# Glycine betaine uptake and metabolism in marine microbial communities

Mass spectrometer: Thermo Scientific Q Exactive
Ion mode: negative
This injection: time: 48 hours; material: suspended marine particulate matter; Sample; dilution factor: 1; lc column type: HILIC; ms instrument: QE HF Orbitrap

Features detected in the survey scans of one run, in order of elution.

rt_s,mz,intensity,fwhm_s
1165,110.0431,1.3e5,7
1165,139.0504,1.2e5,16
1166,144.0559,2.1e5,40
1166,61.0053,2.4e5,12
1166,236.9149,1.1e5,11
1168,66.0086,6.1e5,6
1168,93.0083,3.9e5,7
1168,65.9973,3.4e5,6
1168,164.0458,2.3e5,5
1168,146.0716,2.0e5,44
1168,96.0080,1.9e5,20
1168,140.0458,1.5e5,10
1168,127.0504,1.3e5,9
1168,151.0505,1.2e5,9
1169,96.0557,1.4e5,7
1170,130.0402,5.8e5,9
1170,175.0620,5.3e5,10
1170,133.0398,2.5e5,29
1170,216.0890,2.4e5,40
1170,146.0352,2.4e5,9
1170,198.0782,2.1e5,10
1170,129.0912,1.8e5,81
1170,117.0184,1.6e5,37
1170,201.0779,1.5e5,15
1170,193.0727,1.0e5,12
1171,135.9442,3.0e5,7
1172,60.8696,5.5e5,9
1172,172.0623,1.8e5,12
1173,61.0057,2.2e5,13
1173,63.9995,1.5e5,9
1173,89.0233,1.2e5,6
1173,210.0593,1.1e5,13
1174,173.0462,2.1e5,23
1174,112.9982,1.3e5,14
1174,87.0189,9.7e4,10
1175,118.0401,5.0e5,5
1175,159.0669,4.8e5,26
1175,135.0555,1.5e5,6
1175,98.9657,1.4e5,42
1176,215.0742,1.6e5,77
1177,227.9901,2.0e5,35
1177,199.1700,9.7e4,13
1177,265.9106,9.2e4,11
1178,196.9355,1.2e5,21
1178,100.0393,1.2e5,28
1178,286.9231,1.2e5,16
1178,134.0715,9.6e4,20
1179,300.8946,1.1e5,9
1181,118.0080,2.9e5,66
1181,288.8871,1.7e5,40
1181,214.9335,1.7e5,23
1181,105.9349,1.2e5,4
1181,183.0670,1.0e5,9
1182,264.9001,1.8e5,46
1182,388.8346,1.3e5,10
1182,252.8924,1.2e5,9
1182,327.8636,8.5e4,6
1183,235.9046,1.8e5,13
1183,72.0080,1.5e5,51
1183,168.9605,1.3e5,10
1183,166.0537,1.0e5,10
1183,128.0343,8.3e4,10
1184,63.9995,1.6e5,6
1184,191.0571,1.3e5,7
1184,110.0432,1.1e5,8
1184,165.0775,1.0e5,13
1185,166.0616,2.0e5,19
1185,190.0730,1.8e5,10
1185,94.0036,1.5e5,9
1185,161.0462,2.7e5,6
1185,149.0461,2.5e5,10
1185,164.0459,1.7e5,35
1185,116.0244,1.6e5,7
1185,184.0624,1.4e5,10
1185,203.0935,1.3e5,9
1186,66.0086,5.2e5,10
1186,160.0509,2.6e5,12
1186,152.0458,2.3e5,26
1186,114.9353,1.7e5,36
1186,87.0188,1.5e5,10
1186,193.0727,1.1e5,7
1186,109.9409,1.0e5,17
1187,202.0732,2.3e5,24
1187,172.0622,2.0e5,7
1187,255.9010,1.9e5,7
1187,184.0070,1.9e5,26
1187,201.0780,1.6e5,5
1187,178.0618,1.1e5,5
1187,191.0935,9.6e4,10
1188,350.8683,1.7e5,13
1189,140.0457,9.4e4,10
1191,165.0187,1.7e5,8
1193,105.9348,1.3e5,8
1193,171.1385,1.3e5,31
1194,61.0270,3.5e5,16
1194,347.8594,1.5e5,11
1194,63.9995,1.5e5,20
1194,60.9747,1.4e5,15
1194,412.8497,1.4e5,23
1194,210.0593,1.3e5,16
